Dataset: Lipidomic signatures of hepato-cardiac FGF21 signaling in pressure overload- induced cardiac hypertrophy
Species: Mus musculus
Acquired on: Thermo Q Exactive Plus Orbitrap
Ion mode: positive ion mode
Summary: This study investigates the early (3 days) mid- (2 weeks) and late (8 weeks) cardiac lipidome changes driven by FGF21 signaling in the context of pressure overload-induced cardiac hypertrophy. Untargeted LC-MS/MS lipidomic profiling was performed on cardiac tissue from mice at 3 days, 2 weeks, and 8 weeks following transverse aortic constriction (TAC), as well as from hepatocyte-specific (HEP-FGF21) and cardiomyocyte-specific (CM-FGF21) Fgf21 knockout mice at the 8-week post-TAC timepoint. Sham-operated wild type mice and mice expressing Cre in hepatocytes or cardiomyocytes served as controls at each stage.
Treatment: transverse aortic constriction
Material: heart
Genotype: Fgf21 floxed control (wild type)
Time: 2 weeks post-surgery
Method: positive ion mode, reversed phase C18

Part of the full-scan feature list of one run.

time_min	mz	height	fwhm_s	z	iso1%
7.01	880.5679	1.1e6	7	-	-
7.01	891.6567	9.3e5	8	1	62
7.01	812.5170	5.4e5	9	-	-
7.01	619.7734	5.0e5	11	-	-
7.01	682.5609	3.6e5	7	-	-
7.01	199.8681	2.3e5	7	-	-
7.04	736.5841	8.7e5	6	-	-
7.04	754.5749	5.1e5	14	-	-
7.04	817.6230	3.9e5	13	-	-
7.04	752.5229	3.8e5	14	-	-
7.04	195.1222	1.4e5	15	-	-
7.07	649.4848	5.5e5	12	1	66
7.07	650.4980	5.3e5	4	-	-
7.07	339.2884	4.9e5	11	-	-
7.07	729.5239	3.0e5	24	-	-
7.07	313.2728	2.9e5	11	-	-
7.07	195.7422	1.7e5	8	-	-
7.08	193.5758	5.1e5	9	-	-
7.08	1463.1480	4.5e5	10	-	-
7.08	659.9939	3.2e5	14	-	-
7.08	226.1197	2.8e5	18	-	-
7.08	150.1274	2.7e5	77	-	-
7.11	193.5796	7.9e5	8	-	-
7.11	832.5663	5.8e5	9	-	-
7.11	193.7011	4.6e5	7	-	-
7.11	757.8815	4.3e5	14	-	-
7.11	193.5771	4.2e5	7	-	-
7.11	758.8138	3.0e5	11	-	-
7.11	193.6989	2.3e5	10	-	-
7.14	189.7657	1.6e6	10	-	-
7.14	759.2480	7.3e5	8	-	-
7.14	189.7632	7.0e5	10	-	-
7.14	835.5849	6.7e5	16	-	-
7.14	758.3265	4.4e5	8	-	-
7.14	757.5722	4.3e5	10	-	-
7.14	193.7086	3.3e5	8	-	-
7.14	680.5241	2.9e5	10	-	-
7.14	193.8301	1.5e5	8	-	-
7.14	190.0163	1.3e5	8	-	-
7.16	193.7058	2.2e5	11	-	-
7.16	238.2271	1.9e5	21	-	-
7.20	690.5069	8.5e5	10	1	38
7.20	1490.1113	2.3e5	16	-	-
7.20	419.3145	2.1e5	15	-	-
7.23	429.3717	1.5e6	8	-	-
7.23	430.3802	1.3e6	8	1	28
7.23	698.5119	5.4e5	14	1	40
7.23	1482.0852	3.6e5	8	1	102
7.23	884.6151	3.4e5	8	-	-
7.23	465.0804	3.2e5	6	-	-
7.23	433.3285	2.6e5	11	-	-
7.24	710.5116	5.6e5	8	-	-
7.24	865.6491	3.4e5	4	-	-
7.24	192.8498	1.2e5	15	-	-
7.24	192.9744	1.2e5	11	-	-
7.24	526.4307	9.9e4	4	-	-
7.25	619.4383	3.0e5	8	-	-
7.25	1476.1515	2.1e5	9	-	-
7.25	528.4100	1.6e5	65	-	-
7.25	729.5898	1.6e5	12	-	-
7.25	197.1650	8.7e4	9	-	-
7.28	837.5735	1.5e5	14	-	-
7.28	230.2473	1.3e5	27	-	-
7.28	222.1483	1.1e5	24	-	-
7.30	850.5573	1.4e6	14	1	52
7.30	867.5637	4.8e5	10	1	62
7.30	937.6622	2.4e5	13	-	-
7.30	826.5566	1.9e5	17	-	-
7.30	184.9852	9.0e4	29	-	-
7.31	167.1539	1.1e6	24	-	-
7.31	1498.0808	6.0e5	9	1	71
7.31	842.5655	4.6e5	13	1	64
7.31	824.5769	3.8e5	8	-	-
7.31	825.5796	3.2e5	6	-	-
7.31	774.5449	3.2e5	11	-	-
7.31	192.8521	2.6e5	12	-	-
7.31	748.5855	2.5e5	11	-	-
7.31	850.5385	2.1e5	10	1	62
7.31	200.5691	1.5e5	5	-	-
7.31	833.5685	1.2e5	7	-	-
7.31	355.2832	1.1e5	12	-	-
7.31	623.5036	1.0e5	7	-	-
7.31	192.9789	9.5e4	14	-	-
7.31	192.9726	8.7e4	11	-	-
7.35	1480.0338	1.2e6	8	1	101
7.35	599.5024	6.7e5	11	1	48
7.35	730.5753	3.9e5	15	1	65
7.35	827.6226	2.9e5	7	1	75
7.35	852.6079	2.9e5	10	1	61
7.35	704.5585	2.1e5	12	-	-
7.35	755.5401	1.9e5	9	-	-
7.35	731.6071	1.7e5	10	-	-
7.35	558.3840	1.6e5	20	-	-
7.35	438.3781	1.5e5	47	-	-
7.35	196.2679	1.4e5	11	-	-
7.35	783.8646	1.3e5	6	-	-
7.35	192.9805	1.2e5	11	-	-
7.35	190.5179	1.1e5	5	-	-
7.35	600.4686	9.6e4	14	-	-
7.36	169.1695	1.0e6	7	-	-
7.36	736.5273	3.9e5	23	-	-
7.36	762.5025	3.3e5	6	-	-
7.36	196.2700	2.8e5	6	-	-
7.36	762.6006	2.7e5	11	1	66
7.36	749.6161	2.2e5	10	-	-
7.36	195.1223	1.9e5	14	-	-
7.36	178.1587	1.7e5	29	-	-
7.36	399.2497	1.4e5	66	-	-
7.38	690.5426	5.1e5	11	-	-
7.38	785.3012	1.9e5	8	-	-
7.38	169.0855	1.3e5	15	-	-
7.39	570.4568	1.3e5	7	-	-
7.39	1460.0655	1.2e5	6	-	-
7.39	394.3520	8.3e4	14	-	-
7.39	369.4275	7.9e4	58	-	-
7.41	842.6366	7.1e5	20	1	60
7.41	804.5501	3.0e5	20	1	51
7.41	827.6248	1.4e5	5	-	-
7.41	781.5944	1.2e5	14	-	-
7.41	895.6144	1.2e5	11	-	-
7.41	153.0907	9.5e4	19	-	-
7.41	182.1648	7.6e4	17	-	-
7.42	279.1583	2.5e5	79	-	-
7.42	572.4363	1.9e5	63	-	-
7.42	691.5465	1.8e5	11	-	-
7.42	862.6213	1.7e5	8	-	-
7.42	929.6562	1.2e5	11	-	-
7.42	623.5027	8.7e4	15	-	-
7.42	670.5161	8.1e4	4	-	-
7.42	327.2521	6.9e4	16	-	-
7.44	640.5869	2.9e5	7	1	49
7.44	1478.1125	2.7e5	10	1	100
7.44	837.0716	1.7e5	8	-	-
7.44	344.2270	1.7e5	56	-	-
7.44	327.0072	1.0e5	27	-	-
7.44	328.1958	9.9e4	53	-	-
7.44	170.0961	9.4e4	13	-	-
7.44	533.3903	8.8e4	10	-	-
7.44	408.3676	7.7e4	16	-	-
7.44	659.5440	7.3e4	17	-	-
7.44	197.1406	6.9e4	7	-	-
7.46	788.5239	6.0e5	11	-	-
7.46	795.5660	1.9e5	17	-	-
7.46	208.1328	8.6e4	18	-	-
7.48	169.1696	1.3e6	8	1	14
7.48	814.5702	9.9e5	12	1	57
7.48	702.4915	7.2e5	8	2	95
7.48	790.5210	7.0e5	7	-	-
7.48	468.6628	2.9e5	9	3	99
7.48	513.8417	2.9e5	6	-	-
7.48	928.6530	1.3e5	13	-	-
7.48	828.5498	9.7e4	14	-	-
7.48	464.8300	9.7e4	11	-	-
7.48	878.6370	9.4e4	13	-	-
7.48	684.5559	9.3e4	11	-	-
7.48	358.3670	7.1e4	13	-	-
7.51	730.5404	4.4e5	9	1	58
7.51	162.0758	2.2e5	62	-	-
7.51	494.8807	1.9e5	9	2	98
7.51	153.1383	1.8e5	24	-	-
7.51	1403.9749	1.7e5	11	1	85
7.51	726.5435	1.4e5	4	-	-
7.51	830.5467	1.4e5	25	-	-
7.51	222.1120	9.4e4	18	-	-
7.51	227.2113	9.3e4	13	-	-
7.51	556.4408	7.9e4	21	-	-
7.53	889.5795	1.0e6	8	1	45
7.53	789.5265	4.0e5	10	-	-
7.53	851.6445	3.8e5	13	1	26
7.53	1486.0805	2.8e5	7	1	100
7.53	184.1805	1.8e5	26	-	-
7.53	930.6043	1.2e5	8	-	-
7.53	290.1591	8.2e4	55	-	-
7.53	329.0042	7.7e4	16	-	-
7.53	182.1901	6.9e4	11	-	-
7.56	744.5546	1.4e6	11	1	43
7.56	625.5187	8.9e5	11	1	41
7.56	853.6410	4.2e5	11	1	61
7.56	906.5825	3.8e5	8	1	42
7.56	777.5636	3.2e5	10	-	-
7.56	867.6589	2.6e5	13	1	59
7.56	756.5902	2.2e5	22	1	47
7.56	868.6418	1.9e5	8	1	46
7.56	653.5503	1.9e5	8	-	-
7.56	889.5576	1.8e5	8	-	-
7.56	552.4617	1.4e5	7	-	-
7.56	341.3041	1.2e5	49	-	-
7.56	824.6141	1.2e5	7	-	-
7.56	388.2684	9.6e4	6	-	-
7.56	227.1272	8.6e4	18	-	-
7.56	704.5163	8.3e4	12	-	-
7.58	169.1696	1.3e6	7	-	-
7.58	195.1223	1.5e5	21	-	-
7.58	175.1226	1.3e5	33	-	-
7.58	705.5631	7.6e4	13	-	-
7.58	179.1064	6.9e4	7	-	-
7.62	1482.0496	1.2e6	7	1	77
7.62	856.5813	1.2e5	10	-	-
7.65	1432.0350	9.3e5	9	1	79
7.65	803.6260	3.0e5	9	-	-
7.65	1474.0819	2.6e5	10	1	72
7.65	738.5045	2.3e5	7	-	-
7.65	519.7133	1.5e5	14	3	91
7.65	318.1905	9.8e4	11	-	-
7.65	172.1521	7.4e4	19	-	-
7.68	575.5025	9.5e5	11	1	48
7.68	866.6351	4.0e5	13	1	48
7.68	1482.0887	2.6e5	7	1	86
7.68	391.2833	2.2e5	68	-	-
7.68	524.5033	1.1e5	9	-	-
7.68	282.2784	1.0e5	52	-	-
7.68	195.1375	9.4e4	20	-	-
7.68	183.0778	8.1e4	30	-	-
7.68	325.2003	8.0e4	14	-	-
7.68	315.2522	6.9e4	16	-	-
7.71	656.5241	2.1e5	8	-	-
7.71	749.1941	1.5e5	7	-	-
7.71	191.5568	9.0e4	7	-	-
7.71	330.3359	7.1e4	50	-	-
7.73	526.2921	1.5e6	11	1	31
7.73	364.2602	7.2e5	8	1	15
7.73	1494.0881	5.8e5	9	1	76
7.73	730.5125	5.6e5	9	1	66
7.73	187.2556	2.5e5	6	-	-
7.73	657.5283	1.6e5	8	-	-
7.73	757.5577	1.4e5	40	-	-
7.73	191.5584	1.3e5	5	-	-
7.73	194.4206	1.2e5	6	-	-
7.73	458.4711	1.1e5	57	-	-
7.73	270.3148	9.3e4	42	-	-
7.74	508.2815	1.6e6	11	1	28
7.74	770.5084	1.4e6	14	1	45
7.74	849.6462	1.3e6	11	1	50
7.74	641.5502	6.3e5	7	1	33
7.74	385.2728	5.3e5	11	1	38
7.74	762.5404	3.2e5	15	1	60
7.74	745.6163	3.1e5	4	-	-
7.74	824.6257	2.7e5	12	1	66
7.74	774.5910	2.6e5	7	-	-
7.74	849.6272	2.1e5	9	-	-
7.74	863.6631	1.9e5	8	-	-
7.74	754.5393	1.6e5	10	-	-
7.74	187.2532	1.4e5	6	-	-
7.74	867.5846	1.4e5	15	-	-
7.74	355.2830	1.2e5	26	-	-
7.74	189.3663	1.1e5	7	-	-
7.74	191.6793	9.4e4	6	-	-
7.74	256.2628	9.2e4	39	-	-
7.74	575.4680	7.6e4	19	-	-
7.74	227.1999	7.3e4	11	-	-
7.77	167.1539	1.3e6	12	1	15
7.77	918.6035	3.5e5	10	1	51
7.77	163.0750	2.0e5	70	-	-
7.77	860.5940	1.8e5	19	-	-
7.77	901.5798	1.5e5	6	-	-
7.77	730.5741	1.0e5	13	-	-
7.79	770.5690	3.7e5	14	-	-
7.79	628.5377	2.6e5	14	-	-
7.79	338.3407	2.1e5	35	-	-
7.79	910.6304	1.7e5	16	-	-
7.79	769.6189	1.2e5	8	-	-
7.79	228.1953	1.1e5	55	-	-
7.79	227.2113	9.2e4	33	-	-
7.79	227.1273	9.2e4	30	-	-
7.79	302.3046	8.6e4	55	-	-
7.79	433.3302	7.3e4	11	-	-
7.80	802.5736	2.4e5	14	1	76
7.80	225.1310	1.9e5	54	-	-
7.80	702.5883	1.3e5	5	-	-
7.80	658.5404	1.3e5	36	-	-
7.80	520.3825	1.1e5	18	-	-
7.80	396.3311	1.0e5	47	-	-
7.80	540.5344	7.4e4	10	-	-
7.83	860.6148	1.6e6	15	1	54
7.83	843.5839	5.1e5	12	1	60
7.83	826.5553	3.3e5	15	-	-
7.83	175.1227	1.4e5	31	-	-
7.83	913.6622	1.4e5	12	-	-
7.83	781.5929	1.2e5	12	-	-
7.83	496.4200	1.0e5	31	-	-
7.83	183.1013	1.0e5	49	-	-
7.85	1490.0549	1.8e6	12	1	85
7.85	627.5342	6.0e5	15	-	-
7.85	637.5186	5.1e5	8	1	48
7.85	865.6418	3.1e5	8	-	-
7.85	800.5190	3.0e5	8	-	-
7.85	161.1070	1.4e5	32	-	-
7.85	614.4835	1.0e5	30	-	-
7.85	297.2416	9.4e4	33	-	-
7.85	836.5253	7.2e4	13	-	-
7.85	165.0907	6.7e4	31	-	-
7.88	415.2106	1.8e5	49	-	-
7.88	879.6561	1.3e5	7	-	-
7.88	756.5247	1.0e5	12	-	-
7.88	1459.0522	8.4e4	7	-	-
7.88	864.5724	7.8e4	23	-	-
7.88	927.6769	7.7e4	18	-	-
7.88	430.3882	6.9e4	27	-	-
7.91	1484.0655	6.8e5	8	1	88
7.91	601.5183	5.2e5	11	1	58
7.91	854.6361	3.3e5	15	1	61
7.91	534.7234	3.2e5	18	3	51
7.91	829.6396	2.7e5	10	-	-
7.91	843.6573	1.5e5	8	-	-
7.91	601.4935	1.1e5	9	-	-
7.91	840.6208	9.9e4	15	-	-
7.91	841.6226	9.3e4	12	-	-
7.91	269.2104	8.6e4	32	-	-
7.91	348.3252	8.2e4	30	-	-
7.91	334.1851	7.7e4	26	-	-
7.91	172.1522	7.1e4	31	-	-
7.91	153.0907	6.9e4	31	-	-
7.93	801.0792	2.7e5	17	2	84
7.93	756.5523	2.7e5	19	-	-
7.93	390.2758	2.1e5	9	-	-
7.93	630.5087	1.7e5	8	-	-
7.93	659.5441	1.1e5	14	-	-
7.93	660.4891	1.0e5	54	-	-
7.93	376.2321	9.1e4	51	-	-
7.93	402.2843	8.4e4	28	-	-
7.93	653.5501	8.2e4	14	-	-
7.93	374.3410	7.9e4	23	-	-
7.96	814.5571	1.5e6	17	1	45
7.96	861.6462	1.3e6	9	1	45
7.96	167.1540	1.2e6	30	-	-
7.96	838.5584	1.0e6	20	1	57
7.96	633.5235	9.6e5	11	1	43
7.96	875.6623	6.8e5	12	1	58
7.96	818.5648	2.6e5	13	1	64
7.96	868.6540	1.8e5	16	-	-
7.96	371.3147	1.7e5	70	-	-
7.96	401.2939	1.3e5	7	-	-
7.96	788.5588	1.2e5	11	-	-
7.96	875.6432	1.1e5	11	-	-
7.96	486.3546	8.6e4	30	-	-
7.96	512.4152	8.3e4	30	-	-
7.96	298.1852	7.6e4	27	-	-
7.96	432.2372	7.0e4	33	-	-
7.99	844.6187	2.6e5	12	-	-
7.99	812.4980	1.9e5	7	-	-
7.99	158.1536	1.6e5	32	-	-
7.99	152.0703	1.3e5	63	-	-
7.99	482.4044	1.2e5	57	-	-
7.99	286.3097	1.0e5	56	-	-
7.99	267.1584	7.3e4	48	-	-
7.99	237.1480	7.2e4	24	-	-
7.99	862.6295	6.7e4	6	-	-
8.01	796.5251	1.5e6	15	1	49
8.01	224.1276	1.4e6	63	-	-
8.01	194.1172	4.2e5	58	-	-
8.01	736.5280	3.1e5	10	1	50
8.01	354.2841	2.5e5	60	-	-
8.01	781.5557	1.5e5	20	-	-
8.01	502.3155	1.4e5	34	1	38
8.01	726.5346	7.8e4	6	-	-
8.01	187.0611	6.7e4	27	-	-
8.03	740.6033	5.3e5	12	1	45
8.03	534.3891	2.6e5	13	-	-
8.03	816.5673	1.5e5	16	-	-
8.03	880.6532	1.5e5	8	1	51
8.03	173.2010	1.4e5	30	-	-
8.03	300.2009	1.3e5	35	-	-
8.03	452.3938	1.1e5	28	-	-
8.03	516.3313	9.4e4	30	-	-
8.03	432.2948	8.9e4	25	-	-
8.03	474.2841	8.8e4	26	-	-
8.04	1209.7828	1.8e5	10	1	71
8.04	318.1903	1.1e5	32	-	-
8.04	617.5498	1.1e5	8	1	60
8.04	388.2685	9.7e4	21	-	-
8.04	864.6208	9.5e4	17	-	-
8.04	334.2215	9.3e4	31	-	-
8.04	869.6548	8.5e4	17	-	-
8.04	176.1278	8.1e4	58	-	-
8.04	542.5653	7.3e4	15	-	-
8.04	378.2478	6.8e4	27	-	-
8.06	274.2733	2.7e5	35	-	-
8.06	240.2428	1.9e5	30	-	-
8.06	180.1379	1.3e5	28	-	-
8.06	817.6229	9.2e4	17	-	-
8.06	302.1954	8.6e4	31	-	-
8.06	211.1325	6.9e4	28	-	-
8.06	376.2686	6.8e4	13	-	-
8.08	591.5342	7.0e5	13	1	43
8.08	388.3928	3.6e5	37	-	-
8.08	780.5745	3.0e5	11	1	54
8.08	372.2220	8.9e4	52	-	-
8.08	348.2372	8.3e4	20	-	-
8.08	390.2841	7.8e4	28	-	-
8.08	362.2164	7.8e4	51	-	-
8.08	320.2060	7.7e4	30	-	-
8.11	186.0578	5.5e5	34	-	-
8.11	805.6418	2.2e5	10	1	50
8.11	212.2117	2.1e5	66	-	-
8.11	210.1960	1.7e5	39	-	-
8.11	460.2682	1.1e5	28	-	-
8.11	364.2321	1.0e5	24	-	-
8.11	418.2791	8.7e4	26	-	-
8.11	362.2528	7.4e4	28	-	-
8.11	500.3703	7.1e4	30	-	-
